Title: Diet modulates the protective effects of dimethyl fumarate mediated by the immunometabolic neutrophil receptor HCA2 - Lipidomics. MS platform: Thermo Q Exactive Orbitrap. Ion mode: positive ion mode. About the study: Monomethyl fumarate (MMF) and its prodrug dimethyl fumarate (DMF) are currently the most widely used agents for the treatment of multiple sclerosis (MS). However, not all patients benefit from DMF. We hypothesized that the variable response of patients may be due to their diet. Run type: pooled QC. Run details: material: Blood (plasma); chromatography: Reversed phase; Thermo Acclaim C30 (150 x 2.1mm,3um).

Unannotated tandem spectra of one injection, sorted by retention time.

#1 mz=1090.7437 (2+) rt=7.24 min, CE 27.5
strong (>30%): 309.2800
medium (5-30%): 178.5349 240.2292 261.4832 310.2846 328.2055 402.4181 540.4739 546.0263

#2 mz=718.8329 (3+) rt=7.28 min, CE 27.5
strong (>30%): 309.2792
medium (5-30%): 177.1126 184.0735 310.2823
weak (<5%): 206.5186 245.7603 263.3244 310.2530

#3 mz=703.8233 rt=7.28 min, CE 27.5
strong (>30%): 184.0739
medium (5-30%): 185.0775 186.0784
weak (<5%): 86.0966

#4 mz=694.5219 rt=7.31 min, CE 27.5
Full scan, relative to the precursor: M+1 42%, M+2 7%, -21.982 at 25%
strong (>30%): 694.5259
weak (<5%): 60.9963 91.9484 425.3564 525.2756 631.6047 681.6606

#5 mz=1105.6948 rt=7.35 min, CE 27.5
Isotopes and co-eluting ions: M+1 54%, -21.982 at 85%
strong (>30%): 1105.7004
medium (5-30%): 82.0417 89.0594 91.9488 91.9552 139.0878 177.9060 223.7536 517.1131

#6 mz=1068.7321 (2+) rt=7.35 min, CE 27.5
strong (>30%): 309.2794
medium (5-30%): 177.1129 184.0727 255.3636 310.2842 586.6664 630.3539 822.8008 903.6440 1108.6382

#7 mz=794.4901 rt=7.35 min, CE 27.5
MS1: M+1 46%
strong (>30%): 86.0966 91.9521 146.9823 184.0737 521.4548 543.4388
medium (5-30%): 254.7804 601.5073 611.4651 667.4308

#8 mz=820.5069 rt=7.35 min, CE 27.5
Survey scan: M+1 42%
strong (>30%): 86.0966 91.9527 146.9822 184.0740 569.4539
medium (5-30%): 547.4738 637.4793 693.4550 752.5166 787.6496

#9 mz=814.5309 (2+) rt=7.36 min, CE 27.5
strong (>30%): 184.0741 631.4724 755.4833
medium (5-30%): 146.9813 268.7495 478.7321 610.1370 710.7208 950.6086 1166.7084

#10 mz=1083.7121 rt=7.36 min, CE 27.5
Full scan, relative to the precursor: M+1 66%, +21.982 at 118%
strong (>30%): 91.9503 171.0736 186.0774 204.0867 259.0201 509.8639 538.5187 564.2354 701.1293 936.8628

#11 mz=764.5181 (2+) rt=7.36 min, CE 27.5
strong (>30%): 184.0740
medium (5-30%): 146.9822 149.0436 161.7628 254.9639 320.9541 581.4548 623.4926 1045.3392 1105.8691

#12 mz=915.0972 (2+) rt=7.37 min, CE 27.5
strong (>30%): 309.2793
medium (5-30%): 133.0858 310.2837 340.3545 365.8502 368.1744 375.3818 473.6110 576.9587 854.5869

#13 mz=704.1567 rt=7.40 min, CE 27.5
strong (>30%): 184.0740
weak (<5%): 86.0966

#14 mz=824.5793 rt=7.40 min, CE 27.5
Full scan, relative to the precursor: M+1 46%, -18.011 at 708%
strong (>30%): 184.0739
medium (5-30%): 86.0968 91.9516
weak (<5%): 77.8935 105.8618 125.0001

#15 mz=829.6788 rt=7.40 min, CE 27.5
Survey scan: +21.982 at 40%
strong (>30%): 184.0739
weak (<5%): 86.0966

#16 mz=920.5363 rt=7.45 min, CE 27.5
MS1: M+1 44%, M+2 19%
strong (>30%): 146.9822 669.4874
medium (5-30%): 86.0967 793.4801 852.5581
weak (<5%): 91.9540 361.2735 647.5037

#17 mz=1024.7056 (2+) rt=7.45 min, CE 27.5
strong (>30%): 309.2795
medium (5-30%): 569.4575 608.1846 693.4571 752.5247 1938.7109
weak (<5%): 239.7157 275.8774 335.4996 681.4066

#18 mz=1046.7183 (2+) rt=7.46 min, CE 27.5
strong (>30%): 309.2793
medium (5-30%): 299.9733 310.2856 356.3908 669.4878 1041.2333
weak (<5%): 232.2320

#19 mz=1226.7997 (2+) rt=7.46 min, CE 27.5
strong (>30%): 287.0458 569.4603 619.4709 669.4889 743.4692 752.5167 802.5472 850.4615 852.5544 1498.9807

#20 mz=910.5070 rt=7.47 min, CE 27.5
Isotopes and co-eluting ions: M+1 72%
strong (>30%): 91.9503 146.9821 669.4886
medium (5-30%): 86.0966 111.8634

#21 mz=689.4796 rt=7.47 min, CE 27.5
strong (>30%): 184.0738
medium (5-30%): 89.0599 91.9505 309.2796
weak (<5%): 86.0968 133.0861 310.2834 601.0874

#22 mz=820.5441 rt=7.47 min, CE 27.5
strong (>30%): 86.0967 146.9822 569.4561
medium (5-30%): 91.9507 184.0742 547.4758 637.4799 693.4483 752.5217
weak (<5%): 465.2364

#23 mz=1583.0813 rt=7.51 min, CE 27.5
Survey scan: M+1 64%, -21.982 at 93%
strong (>30%): 146.9822 569.4557 619.4766 669.4854 670.4937 693.4568 793.4870 803.5502
medium (5-30%): 547.4776 570.4648

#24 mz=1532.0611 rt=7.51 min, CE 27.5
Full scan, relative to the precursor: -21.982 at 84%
strong (>30%): 146.9820 569.4576 619.4716 693.4492 743.4665
medium (5-30%): 198.0906 547.4748 620.9359 752.5198 802.5307

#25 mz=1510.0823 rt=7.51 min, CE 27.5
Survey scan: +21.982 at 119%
strong (>30%): 184.0739
weak (<5%): 185.0775

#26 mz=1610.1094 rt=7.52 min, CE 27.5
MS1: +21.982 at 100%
strong (>30%): 184.0738
medium (5-30%): 139.6889 146.9829 202.7578 354.8718 569.4594 709.4341 779.5009 879.0367 959.3505

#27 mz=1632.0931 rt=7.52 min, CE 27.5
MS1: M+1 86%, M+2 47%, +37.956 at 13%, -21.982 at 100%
strong (>30%): 146.9819 619.4741 669.4906 743.4685 950.0126 1080.0460
medium (5-30%): 235.1766 286.7179 359.5448 382.1860

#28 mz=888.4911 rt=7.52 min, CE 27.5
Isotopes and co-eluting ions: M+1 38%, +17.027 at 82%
strong (>30%): 86.0966 91.9511 146.9822 569.4558 693.4434
medium (5-30%): 89.0101 244.1896 403.9740 547.4727 752.5155

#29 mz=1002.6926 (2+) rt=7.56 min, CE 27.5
strong (>30%): 309.2797
medium (5-30%): 310.2843
weak (<5%): 177.1124 229.8612 393.1902 413.4383 1476.1661

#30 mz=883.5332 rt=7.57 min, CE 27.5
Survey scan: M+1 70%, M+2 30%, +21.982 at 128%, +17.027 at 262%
strong (>30%): 91.9520 184.0735 623.5042
medium (5-30%): 89.0600 385.4172 755.4198

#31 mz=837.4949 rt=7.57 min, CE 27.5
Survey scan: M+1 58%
strong (>30%): 86.0967 91.9511 146.9820 569.4540 693.4465
medium (5-30%): 147.0583 184.0741 586.6246 595.5665 634.0063

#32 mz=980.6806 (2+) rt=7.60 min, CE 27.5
strong (>30%): 309.2799
medium (5-30%): 310.2839 529.6906 729.6465 803.2531 934.2441 1827.4944
weak (<5%): 177.1127 191.3983 204.9674

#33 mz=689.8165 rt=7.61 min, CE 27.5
strong (>30%): 184.0740
weak (<5%): 86.0967

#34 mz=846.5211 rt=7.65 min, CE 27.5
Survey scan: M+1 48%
strong (>30%): 86.0967 146.9823 595.4717 719.4646
medium (5-30%): 91.9509 573.4892 778.5364
weak (<5%): 162.9570 465.2383

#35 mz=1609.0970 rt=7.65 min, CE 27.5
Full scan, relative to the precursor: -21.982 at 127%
strong (>30%): 146.9824 595.4717 619.4707 645.4855 646.4948 669.4899
medium (5-30%): 184.0735 620.4868 769.4893 778.5359

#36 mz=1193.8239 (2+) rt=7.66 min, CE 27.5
strong (>30%): 595.4731 619.4739 645.4876 719.4688 769.4831 778.5405 828.5510
medium (5-30%): 573.4979 646.4938 693.4526

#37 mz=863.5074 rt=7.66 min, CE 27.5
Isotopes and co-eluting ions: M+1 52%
strong (>30%): 86.0967 91.9495 146.9825 595.4760 719.4645 778.5336
medium (5-30%): 263.8346 474.9223 558.6443 573.4940

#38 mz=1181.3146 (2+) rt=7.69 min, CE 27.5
strong (>30%): 595.4716 645.4883 719.4633 778.5367 828.5557
medium (5-30%): 573.4888 596.4728 646.4877 769.4847 779.5366

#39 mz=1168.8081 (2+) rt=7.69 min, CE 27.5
strong (>30%): 569.4568 595.4707 645.4857 693.4475 719.4675 752.5252 769.4836 778.5408 828.5518 1822.4119

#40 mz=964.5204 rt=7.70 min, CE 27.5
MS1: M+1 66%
strong (>30%): 91.9515 146.9821 645.4884
medium (5-30%): 86.0963 133.0865 365.8207 413.3500 560.5812 769.4767 828.5616

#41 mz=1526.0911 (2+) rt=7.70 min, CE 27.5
strong (>30%): 595.4733 645.4902 652.4711 739.8018 769.4830 778.5403 869.5845 872.3694 1277.2374 2097.9470

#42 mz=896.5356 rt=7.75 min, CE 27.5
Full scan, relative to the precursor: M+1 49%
strong (>30%): 146.9822 645.4874
medium (5-30%): 86.0967 623.5056 769.4813 828.5536
weak (<5%): 91.9519 337.2742 489.2394

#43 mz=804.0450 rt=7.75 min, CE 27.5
strong (>30%): 184.0739
medium (5-30%): 86.0967 146.9821 620.4747
weak (<5%): 91.9515

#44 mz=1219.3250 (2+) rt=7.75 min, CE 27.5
strong (>30%): 619.4742 645.4881 646.4875
medium (5-30%): 712.2268 743.4669 769.4825 770.4798 828.5569 829.5634 888.3655

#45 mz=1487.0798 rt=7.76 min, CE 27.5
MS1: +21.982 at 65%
strong (>30%): 184.0739
medium (5-30%): 135.9953 140.1109 146.9822 169.8837 471.2212 713.3558 980.1268 984.2149

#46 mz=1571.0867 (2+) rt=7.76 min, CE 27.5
strong (>30%): 645.4935 646.4901 685.4037 769.4940 778.5427 2618.5010

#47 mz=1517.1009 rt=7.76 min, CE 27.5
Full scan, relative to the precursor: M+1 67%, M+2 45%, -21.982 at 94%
strong (>30%): 146.9821 184.0747 528.4742 645.4832 652.4661 828.5425
medium (5-30%): 251.2214 263.8739 706.2332 747.5099

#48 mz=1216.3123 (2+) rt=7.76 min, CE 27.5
strong (>30%): 595.4727 596.4771 645.4902 719.4601 769.4814 778.5392 779.5432
medium (5-30%): 613.5212 896.2579 1037.2777

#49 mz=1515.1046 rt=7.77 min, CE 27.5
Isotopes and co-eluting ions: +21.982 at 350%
strong (>30%): 184.0738
medium (5-30%): 139.3150 146.9823 157.0673 492.5688 501.6767 549.4907 1124.1522

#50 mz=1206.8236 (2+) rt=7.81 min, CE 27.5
strong (>30%): 595.4712 645.4880 769.4814 828.5505
medium (5-30%): 573.4937 646.4890 719.4589 720.4627 770.4844 778.5375

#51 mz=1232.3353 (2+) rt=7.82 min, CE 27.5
strong (>30%): 645.4884 646.4901 769.4816 770.4852 828.5510
medium (5-30%): 619.4629 647.4979 829.5607 1668.1069 1738.9337

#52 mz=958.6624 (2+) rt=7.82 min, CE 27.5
strong (>30%): 309.2795
medium (5-30%): 133.0855 177.1126
weak (<5%): 310.2837 645.4921 726.4279 1579.9498

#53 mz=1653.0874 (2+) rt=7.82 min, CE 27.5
strong (>30%): 595.4719 645.4868 719.4678 769.4812 778.5327 779.5453 828.5554 984.3775 1425.8179 3224.4734

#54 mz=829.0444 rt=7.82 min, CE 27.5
strong (>30%): 86.0966 146.9822 645.4877
medium (5-30%): 91.9494 337.2739 623.5040 646.4915 769.4790
weak (<5%): 67.0546 489.2387

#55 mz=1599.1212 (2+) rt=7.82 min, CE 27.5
strong (>30%): 350.6535 357.6134 569.1931 645.4871 668.2169 778.5317 1095.1714 1275.6702 2148.8240
medium (5-30%): 230.0251

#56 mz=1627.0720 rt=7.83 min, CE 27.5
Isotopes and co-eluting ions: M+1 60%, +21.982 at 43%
strong (>30%): 146.9814 184.0737 222.0322 439.1368 460.6192 536.6050 645.4889
medium (5-30%): 127.6753 199.8306 218.0185

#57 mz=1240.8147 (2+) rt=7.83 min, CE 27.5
strong (>30%): 595.4745 645.4886 646.4895 719.4630 828.5525
medium (5-30%): 414.9983 450.9926 949.0380 1107.5898

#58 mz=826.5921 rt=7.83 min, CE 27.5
strong (>30%): 184.0739
medium (5-30%): 86.0967 91.9519 146.9823 643.4645
weak (<5%): 104.1078 162.9460 394.2451 455.0581 540.9846

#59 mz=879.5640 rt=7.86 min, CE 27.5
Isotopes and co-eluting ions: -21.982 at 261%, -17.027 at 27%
strong (>30%): 86.0965 91.9484 91.9545 146.9821 160.8878 286.9895 451.0149 692.4352 696.5063 757.4365

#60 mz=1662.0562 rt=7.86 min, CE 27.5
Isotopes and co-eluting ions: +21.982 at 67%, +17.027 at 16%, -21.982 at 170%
strong (>30%): 146.9819 184.0738 619.4708 620.4756 743.4642
medium (5-30%): 239.8719 341.7064 538.4808 734.4424 818.6963

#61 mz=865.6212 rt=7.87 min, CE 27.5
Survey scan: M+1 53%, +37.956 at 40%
strong (>30%): 91.9487 91.9546 184.0743 431.4900 822.7335 851.8704

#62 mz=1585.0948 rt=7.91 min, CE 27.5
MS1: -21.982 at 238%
strong (>30%): 146.9823 184.0735 595.4719 619.4709 620.4769 621.4869 622.4948 745.4799
medium (5-30%): 645.4903 804.5555

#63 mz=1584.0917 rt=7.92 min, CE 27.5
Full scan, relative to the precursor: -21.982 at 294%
strong (>30%): 146.9824 619.4715 621.4883 645.4877 743.4651 804.5532
medium (5-30%): 184.0736 719.4642 745.4816 802.5472

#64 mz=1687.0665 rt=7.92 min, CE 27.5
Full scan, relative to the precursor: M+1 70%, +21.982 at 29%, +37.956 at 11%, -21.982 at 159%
strong (>30%): 146.9821 184.0739 621.4894 622.4901 623.4911 645.4882 745.4814 746.4791 804.5566
medium (5-30%): 805.5584

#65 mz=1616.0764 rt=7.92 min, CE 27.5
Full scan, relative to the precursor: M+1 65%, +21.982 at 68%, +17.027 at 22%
strong (>30%): 184.0740
medium (5-30%): 185.0767 502.3310 870.3792 1392.4875
weak (<5%): 490.4969 500.8115 503.6013 605.3316 962.9970

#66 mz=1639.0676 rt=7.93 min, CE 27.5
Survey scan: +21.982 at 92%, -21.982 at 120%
strong (>30%): 184.0738
medium (5-30%): 146.9820 621.4867
weak (<5%): 430.4014 596.4727 622.4839 804.5523 1090.0378 1450.0508 1616.8757

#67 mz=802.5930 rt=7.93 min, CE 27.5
strong (>30%): 86.0967 146.9823 184.0740 619.4719
medium (5-30%): 91.9503 313.2742 597.4904 743.4692
weak (<5%): 71.0857 487.2246

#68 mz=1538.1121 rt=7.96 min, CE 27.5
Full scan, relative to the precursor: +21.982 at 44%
strong (>30%): 184.0739
weak (<5%): 125.0000

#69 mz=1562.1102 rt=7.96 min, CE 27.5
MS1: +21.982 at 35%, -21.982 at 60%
strong (>30%): 184.0739
weak (<5%): 146.9821 595.4714 621.4865 622.4930 782.5742

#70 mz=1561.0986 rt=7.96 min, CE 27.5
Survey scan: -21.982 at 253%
strong (>30%): 146.9822 184.0739 595.4729 596.4714 621.4880 622.4912 719.4656 745.4804 805.5652
medium (5-30%): 746.4855

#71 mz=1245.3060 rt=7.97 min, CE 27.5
strong (>30%): 86.0967 91.9476 91.9538 146.9825 621.4896 622.4924
medium (5-30%): 479.7197 508.0400 508.1128 706.1863

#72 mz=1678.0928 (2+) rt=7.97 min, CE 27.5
strong (>30%): 301.6305 621.4870 622.4943 645.4892 745.4818 746.4799 804.5537 1270.6210 1598.9092 2268.4211

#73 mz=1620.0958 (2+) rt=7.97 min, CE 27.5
strong (>30%): 621.4872 745.4841 746.4850 804.5530 805.5549
medium (5-30%): 233.4202 725.3138 1865.7734 2215.5154 2343.2271

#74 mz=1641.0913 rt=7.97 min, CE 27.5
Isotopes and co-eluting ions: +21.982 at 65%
strong (>30%): 184.0739
weak (<5%): 124.9997 185.0775

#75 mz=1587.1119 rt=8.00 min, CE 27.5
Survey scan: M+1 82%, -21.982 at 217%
strong (>30%): 146.9822 621.4872 622.4911 745.4799
medium (5-30%): 184.0737 599.5054 600.5078 746.4833 804.5534 805.5589

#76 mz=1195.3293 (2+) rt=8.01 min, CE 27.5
strong (>30%): 621.4869 622.4896 745.4809 804.5532
medium (5-30%): 465.2423 599.5053 600.5126 746.4839 805.5585

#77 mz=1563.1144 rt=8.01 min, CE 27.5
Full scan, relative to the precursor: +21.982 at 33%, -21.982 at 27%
strong (>30%): 184.0740
medium (5-30%): 185.0776

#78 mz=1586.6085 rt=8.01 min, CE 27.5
strong (>30%): 146.9822 621.4871 745.4799 804.5534
medium (5-30%): 184.0740 198.0894 599.5047 622.4910
weak (<5%): 465.2376 805.5604

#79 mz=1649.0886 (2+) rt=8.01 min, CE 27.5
strong (>30%): 621.4897 745.4808 804.5502 805.5600
medium (5-30%): 599.5057 622.4906 645.4971 746.4900 2844.8308 3166.2422

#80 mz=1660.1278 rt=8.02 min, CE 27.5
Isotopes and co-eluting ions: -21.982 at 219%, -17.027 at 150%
strong (>30%): 146.9815 621.4896 695.5068
medium (5-30%): 426.7989 534.7791 592.6407 613.9868 645.4987 901.3000 1056.4596

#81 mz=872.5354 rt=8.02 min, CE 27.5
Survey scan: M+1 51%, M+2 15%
strong (>30%): 86.0967 146.9822 621.4876 745.4789
medium (5-30%): 91.9535 465.2396 599.5049 804.5529
weak (<5%): 69.0535 184.0741

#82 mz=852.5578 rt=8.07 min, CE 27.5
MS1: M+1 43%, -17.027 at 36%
strong (>30%): 86.0967 91.9495 146.9820 184.0735 669.4869
medium (5-30%): 219.8614 316.7658 454.2785 505.7300 791.2897

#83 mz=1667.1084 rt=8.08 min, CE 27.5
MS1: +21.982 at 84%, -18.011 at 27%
strong (>30%): 184.0739
weak (<5%): 124.9998 146.9817 185.0770 621.4877 779.1511

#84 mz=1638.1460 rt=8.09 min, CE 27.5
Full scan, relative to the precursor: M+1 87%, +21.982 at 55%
strong (>30%): 184.0740
medium (5-30%): 146.9817 621.4824 622.4918 645.0897 672.5137 745.4785 1287.8635 1365.9814
weak (<5%): 674.7089

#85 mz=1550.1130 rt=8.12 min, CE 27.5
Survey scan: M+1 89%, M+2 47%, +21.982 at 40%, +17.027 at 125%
strong (>30%): 184.0740
medium (5-30%): 129.6632 170.3578 224.4053 248.6062 349.0661 396.4622 455.3926 517.2968 552.2657

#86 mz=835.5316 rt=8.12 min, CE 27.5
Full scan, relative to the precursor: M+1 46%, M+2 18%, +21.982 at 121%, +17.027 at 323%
strong (>30%): 184.0740
medium (5-30%): 86.0966 91.9520 185.0775 186.0783
weak (<5%): 313.2745 575.5011

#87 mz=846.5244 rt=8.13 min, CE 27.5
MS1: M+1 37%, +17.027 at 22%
strong (>30%): 86.0965 146.9823 184.0742 595.4728
medium (5-30%): 91.9482 91.9545 573.4899 663.4916 719.4606 778.5325

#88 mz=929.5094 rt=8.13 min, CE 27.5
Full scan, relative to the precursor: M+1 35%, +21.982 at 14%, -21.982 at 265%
strong (>30%): 286.9909
medium (5-30%): 89.0601 91.9483 91.9548 133.0864 305.0009 929.5044
weak (<5%): 146.9604 840.7239 927.3378

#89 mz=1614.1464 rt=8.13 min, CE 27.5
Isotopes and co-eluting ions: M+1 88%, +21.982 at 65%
strong (>30%): 184.0740
medium (5-30%): 146.9819 375.6469 508.1876 677.1149 1582.8650
weak (<5%): 119.4134 249.7511 292.3108

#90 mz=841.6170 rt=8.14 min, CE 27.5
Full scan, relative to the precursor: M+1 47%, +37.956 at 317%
strong (>30%): 91.9487 91.9548 184.0738
medium (5-30%): 71.9516 328.6568 545.8806

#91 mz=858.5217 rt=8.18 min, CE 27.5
strong (>30%): 184.0739
medium (5-30%): 86.0966 185.0775 186.0784 283.0199

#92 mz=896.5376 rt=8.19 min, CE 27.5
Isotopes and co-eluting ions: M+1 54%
strong (>30%): 91.9510 146.9824 645.4867 769.4769
medium (5-30%): 86.0968 220.1861 424.1845 540.2801 623.5038 828.5472

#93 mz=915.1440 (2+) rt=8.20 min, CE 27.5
strong (>30%): 309.2794
medium (5-30%): 133.0858 146.9818 310.2833 580.6111 595.4748 596.4780 778.5302 874.7092 1433.1260

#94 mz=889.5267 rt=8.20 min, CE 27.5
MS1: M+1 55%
strong (>30%): 86.0967 91.9515 146.9823 621.4883 745.4686
medium (5-30%): 135.0828 403.3214 473.7467 478.8477 693.9619

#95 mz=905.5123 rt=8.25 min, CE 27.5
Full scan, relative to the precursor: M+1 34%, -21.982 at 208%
strong (>30%): 286.9909
medium (5-30%): 91.9506 126.9102 146.9828 241.7316 305.0018 461.2068 522.1967 905.5045
weak (<5%): 148.0490

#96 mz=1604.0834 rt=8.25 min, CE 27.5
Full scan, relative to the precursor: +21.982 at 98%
strong (>30%): 184.0739
medium (5-30%): 116.2941 146.9822 168.8571 234.2801 274.4530 287.1865 318.0522 595.4729 614.5068

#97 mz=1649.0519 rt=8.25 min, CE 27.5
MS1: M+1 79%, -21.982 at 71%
strong (>30%): 146.9819 184.0729 329.7905 362.3568 621.4869 701.0173 720.7230 1078.3501
medium (5-30%): 135.7431 337.2857

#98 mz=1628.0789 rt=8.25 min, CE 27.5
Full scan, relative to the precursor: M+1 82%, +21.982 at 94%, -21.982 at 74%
strong (>30%): 146.9820 184.0740 221.7370 245.9103 344.6220 368.8088 467.4256 478.8672 621.4870 1146.7059

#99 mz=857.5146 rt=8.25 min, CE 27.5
strong (>30%): 184.0740
medium (5-30%): 86.0967 185.0775
weak (<5%): 283.0200

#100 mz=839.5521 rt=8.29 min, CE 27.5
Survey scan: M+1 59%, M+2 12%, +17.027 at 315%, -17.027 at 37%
strong (>30%): 86.0967 91.9538 146.9825 184.0733 189.8640 254.7681 656.5132 663.4958
medium (5-30%): 104.8696

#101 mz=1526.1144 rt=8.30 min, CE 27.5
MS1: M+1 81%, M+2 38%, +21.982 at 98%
strong (>30%): 184.0738
weak (<5%): 123.6669 196.4197 302.1909 343.8481 399.6149 439.4084 959.6157 1148.9745 1323.7535

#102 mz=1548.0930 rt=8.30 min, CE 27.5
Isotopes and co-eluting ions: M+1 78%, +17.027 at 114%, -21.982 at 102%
strong (>30%): 146.9817 184.0733 578.1143 583.4712 600.5151 607.3424 621.4930 745.4796 1124.7588 1540.9496

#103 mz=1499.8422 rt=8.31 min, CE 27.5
strong (>30%): 184.0739 1192.7574
medium (5-30%): 1191.7294
weak (<5%): 146.9818 232.9331 469.4243 963.7092 989.6691 1455.8229

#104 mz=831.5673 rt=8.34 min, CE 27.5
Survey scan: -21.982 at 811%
strong (>30%): 86.0967 146.9823 184.0739 648.5042
medium (5-30%): 87.1000 91.9492 147.9857 626.5219 647.5012 772.4911

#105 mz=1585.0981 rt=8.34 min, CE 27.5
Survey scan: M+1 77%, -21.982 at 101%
strong (>30%): 146.9822 595.4711 596.4704 645.4874 646.4895 719.4668 769.4778 770.4809
medium (5-30%): 778.5378 829.5536

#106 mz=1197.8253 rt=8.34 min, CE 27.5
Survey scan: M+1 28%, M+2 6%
strong (>30%): 91.9494 219.1747 220.1780 563.2258 564.2337 565.2342 621.3015 677.3619 732.4161 733.4191

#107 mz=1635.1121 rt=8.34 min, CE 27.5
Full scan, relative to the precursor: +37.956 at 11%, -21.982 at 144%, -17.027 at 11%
strong (>30%): 645.4871 646.4907 769.4807
medium (5-30%): 146.9822 623.5027 624.5056 770.4832 828.5531 829.5573
weak (<5%): 198.0900

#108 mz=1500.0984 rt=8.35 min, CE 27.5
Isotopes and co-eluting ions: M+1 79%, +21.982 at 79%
strong (>30%): 184.0739
medium (5-30%): 117.8000 546.8397 627.6640 744.5437 1163.7960 1192.7466
weak (<5%): 155.4590 648.4229 1152.9291

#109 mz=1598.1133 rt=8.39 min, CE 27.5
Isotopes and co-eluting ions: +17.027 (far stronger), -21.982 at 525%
strong (>30%): 184.0738 645.4849
medium (5-30%): 146.9820 408.7986 646.4953 733.4752 769.4833 831.4263 862.4077 1562.1609

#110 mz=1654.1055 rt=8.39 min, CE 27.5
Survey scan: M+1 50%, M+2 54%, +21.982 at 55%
strong (>30%): 184.0739
medium (5-30%): 120.1126 147.5838 772.7258 907.6237

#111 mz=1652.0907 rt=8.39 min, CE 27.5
strong (>30%): 148.5137 162.9556 163.7767 182.5165 182.8951 184.0733 205.2096 593.5981 645.4869 977.0754

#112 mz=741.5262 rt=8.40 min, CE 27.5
strong (>30%): 184.0739
medium (5-30%): 86.0967 185.0776 600.5106
weak (<5%): 91.9497 95.0859 162.9561

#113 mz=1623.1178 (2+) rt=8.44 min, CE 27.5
strong (>30%): 645.4880 646.4920 769.4797 828.5510
medium (5-30%): 478.3315 550.3287 770.4857 806.5732 807.5764 829.5568

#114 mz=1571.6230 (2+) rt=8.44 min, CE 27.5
strong (>30%): 645.4883 666.4864 725.5618 769.4785 806.5717 828.5547
medium (5-30%): 542.4912 646.4875 770.4758 829.5612

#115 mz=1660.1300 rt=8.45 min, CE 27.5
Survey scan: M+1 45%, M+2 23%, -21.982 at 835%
strong (>30%): 146.9816 645.4861 671.5021 769.4833
medium (5-30%): 184.0736 623.4980 649.5280 795.5021 828.5554 854.5737

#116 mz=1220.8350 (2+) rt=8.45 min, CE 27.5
strong (>30%): 184.0740 645.4869
medium (5-30%): 442.8236 623.5109 646.4941 769.4860 770.4922 806.5712 828.5618 829.5653

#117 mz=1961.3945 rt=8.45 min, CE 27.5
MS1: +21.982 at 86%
strong (>30%): 184.0736 508.3467 542.4935 645.4860 666.4854 769.4797 828.5594
medium (5-30%): 508.2779 567.7863 595.4729

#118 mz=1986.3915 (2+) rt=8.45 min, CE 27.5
strong (>30%): 645.4874 666.4856 769.4804 828.5540
medium (5-30%): 542.4922 623.5024 646.4907 725.5596 770.4838 829.5572
